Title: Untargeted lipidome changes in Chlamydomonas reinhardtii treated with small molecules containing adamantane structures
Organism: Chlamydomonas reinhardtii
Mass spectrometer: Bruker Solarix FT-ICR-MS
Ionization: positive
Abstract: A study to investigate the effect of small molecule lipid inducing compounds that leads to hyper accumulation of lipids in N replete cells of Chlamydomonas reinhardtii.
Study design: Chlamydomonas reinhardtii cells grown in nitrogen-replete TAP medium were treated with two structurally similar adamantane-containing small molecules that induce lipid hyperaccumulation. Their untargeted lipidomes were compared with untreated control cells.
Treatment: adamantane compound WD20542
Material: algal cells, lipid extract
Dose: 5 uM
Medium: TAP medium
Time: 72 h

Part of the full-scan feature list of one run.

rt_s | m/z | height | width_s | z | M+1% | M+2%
1904 | 1936.496 | 5.7e6 | 5 | - | - | -
1904 | 663.421 | 2.2e6 | 12 | - | - | -
1904 | 1944.902 | 2.9e6 | 5 | - | - | -
1905 | 1932.311 | 5.2e6 | 19 | - | - | -
1907 | 751.575 | 1.8e6 | 6 | 1 | 44 | -
1908 | 1936.531 | 5.8e6 | 3 | - | - | -
1909 | 1924.059 | 2.9e6 | 3 | - | - | -
1910 | 750.542 | 2.3e6 | 7 | - | - | -
1911 | 647.188 | 2.6e6 | 9 | - | - | -
1911 | 646.719 | 2.1e6 | 9 | - | - | -
1911 | 751.586 | 1.9e6 | 6 | - | - | -
1912 | 802.606 | 3.2e6 | 45 | - | - | -
1912 | 1924.047 | 3.0e6 | 31 | - | - | -
1914 | 1944.925 | 3.0e6 | 23 | - | - | -
1914 | 724.541 | 1.7e6 | 8 | 1 | 70 | -
1915 | 751.577 | 1.7e6 | 5 | - | - | -
1915 | 663.420 | 2.3e6 | 55 | - | - | -
1915 | 803.612 | 1.7e6 | 19 | - | - | -
1917 | 736.594 | 3.2e6 | 11 | - | - | -
1918 | 1936.469 | 5.9e6 | 7 | - | - | -
1918 | 1928.137 | 4.4e6 | 7 | - | - | -
1920 | 1940.662 | 4.7e6 | 7 | - | - | -
1920 | 1944.875 | 2.8e6 | 7 | - | - | -
1928 | 1936.520 | 5.7e6 | 23 | - | - | -
1929 | 724.543 | 1.9e6 | 9 | - | - | -
1934 | 1940.717 | 4.7e6 | 37 | - | - | -
1935 | 751.585 | 2.0e6 | 52 | - | - | -
1939 | 765.626 | 1.9e6 | 13 | 1 | 70 | -
1943 | 663.395 | 1.9e6 | 7 | - | - | -
1943 | 1932.369 | 5.1e6 | 13 | - | - | -
1947 | 1936.551 | 5.7e6 | 9 | - | - | -
1947 | 724.543 | 2.2e6 | 39 | - | - | -
1947 | 1944.959 | 2.9e6 | 9 | - | - | -
1949 | 765.626 | 2.3e6 | 6 | - | - | -
1950 | 1940.767 | 4.5e6 | 7 | - | - | -
1950 | 1928.244 | 4.2e6 | 4 | - | - | -
1950 | 1944.987 | 2.8e6 | 4 | - | - | -
1951 | 1924.103 | 2.7e6 | 4 | - | - | -
1951 | 663.396 | 2.1e6 | 168 | - | - | -
1952 | 1936.578 | 5.5e6 | 4 | - | - | -
1954 | 1936.542 | 5.7e6 | 13 | - | - | -
1954 | 1928.207 | 4.2e6 | 13 | - | - | -
1954 | 740.590 | 1.8e6 | 21 | - | - | -
1955 | 802.598 | 1.8e6 | 5 | - | - | -
1960 | 737.553 | 2.5e6 | 9 | - | - | -
1962 | 1944.948 | 2.9e6 | 13 | - | - | -
1963 | 736.596 | 1.9e6 | 5 | - | - | -
1964 | 796.629 | 2.4e6 | 17 | - | - | -
1965 | 1940.736 | 4.5e6 | 13 | - | - | -
1966 | 646.778 | 1.9e6 | 4 | - | - | -
1966 | 646.200 | 1.7e6 | 5 | - | - | -
1969 | 646.698 | 1.9e6 | 7 | - | - | -
1970 | 646.830 | 1.8e6 | 5 | - | - | -
1972 | 1940.710 | 4.7e6 | 9 | - | - | -
1972 | 1924.055 | 3.0e6 | 29 | - | - | -
1975 | 646.758 | 1.7e6 | 15 | - | - | -
1978 | 796.592 | 1.8e6 | 21 | - | - | -
1979 | 646.712 | 2.7e6 | 7 | - | - | -
1979 | 789.851 | 3.6e6 | 7 | 1 | 57 | -
1983 | 786.576 | 1.8e6 | 12 | - | - | -
1983 | 789.871 | 1.7e6 | 10 | - | - | -
1985 | 646.751 | 2.1e6 | 10 | - | - | -
1987 | 788.851 | 4.9e6 | 11 | - | - | -
1987 | 788.755 | 2.3e6 | 24 | 1 | 61 | -
1987 | 788.801 | 2.2e6 | 25 | 1 | 61 | -
1989 | 646.816 | 2.5e6 | 3 | - | - | -
1989 | 647.283 | 1.9e6 | 9 | - | - | -
1989 | 750.586 | 1.8e6 | 17 | - | - | -
1990 | 766.560 | 2.0e6 | 79 | - | - | -
1990 | 663.412 | 1.8e6 | 7 | - | - | -
1992 | 394.414 | 2.1e6 | 8 | - | - | -
1993 | 765.558 | 5.5e6 | 160 | - | - | -
1993 | 1924.051 | 3.1e6 | 37 | - | - | -
1993 | 822.643 | 2.5e6 | 128 | - | - | -
1993 | 766.589 | 2.8e6 | 9 | - | - | -
1993 | 737.574 | 2.1e6 | 61 | - | - | -
1994 | 788.867 | 2.3e6 | 13 | - | - | -
1996 | 766.605 | 3.5e6 | 34 | - | - | -
1997 | 646.820 | 1.7e6 | 5 | - | - | -
1998 | 760.569 | 2.0e6 | 7 | 1 | 67 | -
2000 | 766.591 | 3.2e6 | 21 | - | - | -
2001 | 647.350 | 2.1e6 | 5 | - | - | -
2001 | 796.638 | 6.0e6 | 10 | - | - | -
2003 | 766.608 | 3.0e6 | 3 | - | - | -
2006 | 382.790 | 2.9e6 | 151 | 2 | 30 | -
2007 | 663.412 | 2.0e6 | 11 | - | - | -
2009 | 766.514 | 2.1e6 | 144 | - | - | -
2011 | 760.570 | 2.0e6 | 3 | - | - | -
2011 | 382.289 | 5.9e6 | 150 | - | - | -
2012 | 647.320 | 2.0e6 | 5 | - | - | -
2012 | 646.384 | 2.0e6 | 5 | - | - | -
2014 | 646.458 | 1.8e6 | 7 | - | - | -
2015 | 796.627 | 6.5e6 | 33 | - | - | -
2015 | 738.464 | 4.2e6 | 47 | - | - | -
2016 | 788.853 | 4.2e6 | 5 | - | - | -
2016 | 647.474 | 1.9e6 | 5 | - | - | -
2018 | 796.599 | 2.4e6 | 5 | - | - | -
2020 | 766.609 | 3.0e6 | 29 | - | - | -
2021 | 736.552 | 3.1e6 | 5 | 1 | 51 | -
2023 | 646.899 | 2.6e6 | 9 | - | - | -
2023 | 822.590 | 1.7e6 | 113 | 1 | 56 | -
2025 | 1928.231 | 4.3e6 | 3 | - | - | -
2025 | 1924.092 | 2.9e6 | 3 | - | - | -
2025 | 663.413 | 1.8e6 | 7 | - | - | -
2026 | 647.076 | 1.9e6 | 3 | 3 | 62 | -
2028 | 796.535 | 3.8e6 | 124 | - | - | -
2028 | 398.305 | 2.5e6 | 108 | - | - | -
2028 | 382.308 | 2.3e6 | 120 | - | - | -
2029 | 369.801 | 3.7e6 | 117 | - | - | -
2029 | 741.575 | 1.9e6 | 26 | - | - | -
2029 | 246.196 | 2.9e6 | 116 | 3 | 44 | -
2030 | 1936.598 | 5.6e6 | 14 | - | - | -
2031 | 647.374 | 2.2e6 | 9 | - | - | -
2031 | 184.649 | 1.8e6 | 119 | - | - | -
2033 | 646.908 | 2.9e6 | 9 | - | - | -
2033 | 646.440 | 2.2e6 | 13 | - | - | -
2033 | 1945.004 | 3.0e6 | 14 | - | - | -
2035 | 740.508 | 4.7e6 | 128 | - | - | -
2035 | 741.575 | 1.9e6 | 17 | - | - | -
2035 | 790.610 | 1.7e6 | 6 | - | - | -
2036 | 796.638 | 7.5e6 | 5 | - | - | -
2036 | 1940.792 | 4.6e6 | 14 | - | - | -
2037 | 797.629 | 3.4e6 | 11 | - | - | -
2039 | 1928.259 | 4.2e6 | 4 | - | - | -
2039 | 796.579 | 4.0e6 | 88 | - | - | -
2039 | 797.538 | 2.0e6 | 118 | - | - | -
2040 | 741.596 | 2.1e6 | 51 | - | - | -
2041 | 797.582 | 2.2e6 | 77 | - | - | -
2043 | 1940.801 | 4.6e6 | 3 | - | - | -
2043 | 1932.427 | 5.0e6 | 7 | - | - | -
2043 | 1928.273 | 4.0e6 | 3 | - | - | -
2043 | 1924.133 | 2.8e6 | 3 | - | - | -
2045 | 797.602 | 1.9e6 | 9 | - | - | -
2045 | 369.322 | 1.8e6 | 109 | - | - | -
2045 | 646.957 | 1.8e6 | 7 | - | - | -
2045 | 738.464 | 4.5e6 | 99 | - | - | -
2046 | 646.989 | 2.4e6 | 3 | - | - | -
2046 | 760.551 | 2.3e6 | 39 | - | - | -
2046 | 646.524 | 2.0e6 | 5 | - | - | -
2047 | 788.852 | 2.3e6 | 5 | 1 | 71 | -
2050 | 1940.771 | 4.6e6 | 5 | - | - | -
2050 | 1928.243 | 4.3e6 | 5 | - | - | -
2050 | 647.510 | 2.2e6 | 5 | - | - | -
2052 | 1936.602 | 5.6e6 | 11 | - | - | -
2053 | 736.569 | 2.8e6 | 31 | - | - | -
2055 | 1932.426 | 5.0e6 | 11 | - | - | -
2055 | 646.542 | 1.7e6 | 6 | - | - | -
2056 | 1944.994 | 3.0e6 | 17 | - | - | -
2056 | 646.992 | 2.3e6 | 9 | - | - | -
2056 | 1924.113 | 3.1e6 | 17 | - | - | -
2057 | 797.629 | 3.3e6 | 35 | - | - | -
2058 | 1940.796 | 4.6e6 | 11 | - | - | -
2060 | 647.010 | 1.9e6 | 3 | - | - | -
2062 | 765.588 | 7.7e6 | 15 | - | - | -
2062 | 739.467 | 2.1e6 | 144 | - | - | -
2064 | 796.631 | 7.2e6 | 39 | - | - | -
2064 | 1940.758 | 4.5e6 | 4 | - | - | -
2064 | 1924.089 | 2.9e6 | 4 | - | - | -
2064 | 646.462 | 2.0e6 | 9 | - | - | -
2066 | 1936.560 | 5.8e6 | 13 | - | - | -
2070 | 647.399 | 2.1e6 | 3 | - | - | -
2071 | 760.569 | 1.8e6 | 9 | - | - | -
2073 | 1924.079 | 2.9e6 | 7 | - | - | -
2075 | 741.595 | 2.1e6 | 32 | - | - | -
2076 | 796.629 | 7.3e6 | 46 | - | - | -
2080 | 1932.452 | 5.2e6 | 11 | - | - | -
2080 | 646.947 | 2.4e6 | 3 | 2 | 48 | -
2080 | 646.480 | 1.7e6 | 3 | 2 | 89 | -
2081 | 1940.823 | 4.7e6 | 11 | - | - | -
2081 | 760.567 | 1.9e6 | 12 | - | - | -
2081 | 788.849 | 1.8e6 | 9 | - | - | -
2084 | 1936.628 | 5.6e6 | 11 | - | - | -
2084 | 712.570 | 4.4e6 | 49 | - | - | -
2085 | 647.036 | 2.7e6 | 3 | - | - | -
2085 | 647.503 | 2.2e6 | 3 | - | - | -
2086 | 1932.421 | 5.2e6 | 28 | - | - | -
2086 | 1945.036 | 2.8e6 | 11 | - | - | -
2088 | 646.913 | 2.4e6 | 3 | - | - | -
2088 | 796.581 | 2.5e6 | 11 | - | - | -
2092 | 722.466 | 2.0e6 | 234 | - | - | -
2092 | 712.545 | 4.5e6 | 80 | - | - | -
2092 | 788.849 | 1.7e6 | 11 | - | - | -
2093 | 797.637 | 2.4e6 | 18 | - | - | -
2094 | 647.115 | 2.4e6 | 3 | - | - | -
2094 | 646.651 | 2.0e6 | 4 | - | - | -
2096 | 796.590 | 2.7e6 | 62 | 1 | 65 | -
2100 | 797.631 | 2.4e6 | 10 | - | - | -
2101 | 766.604 | 2.0e6 | 45 | - | - | -
2102 | 712.495 | 2.2e6 | 138 | - | - | -
2102 | 765.588 | 5.7e6 | 5 | - | - | -
2102 | 736.569 | 2.5e6 | 27 | - | - | -
2102 | 713.549 | 2.2e6 | 121 | - | - | -
2108 | 1936.598 | 5.9e6 | 28 | - | - | -
2110 | 1940.803 | 4.5e6 | 9 | - | - | -
2110 | 736.548 | 2.3e6 | 8 | - | - | -
2112 | 1945.014 | 2.8e6 | 9 | - | - | -
2114 | 712.569 | 4.6e6 | 24 | - | - | -
2114 | 647.610 | 2.1e6 | 6 | - | - | -
2114 | 804.621 | 1.8e6 | 31 | - | - | -
2115 | 797.632 | 2.6e6 | 13 | - | - | -
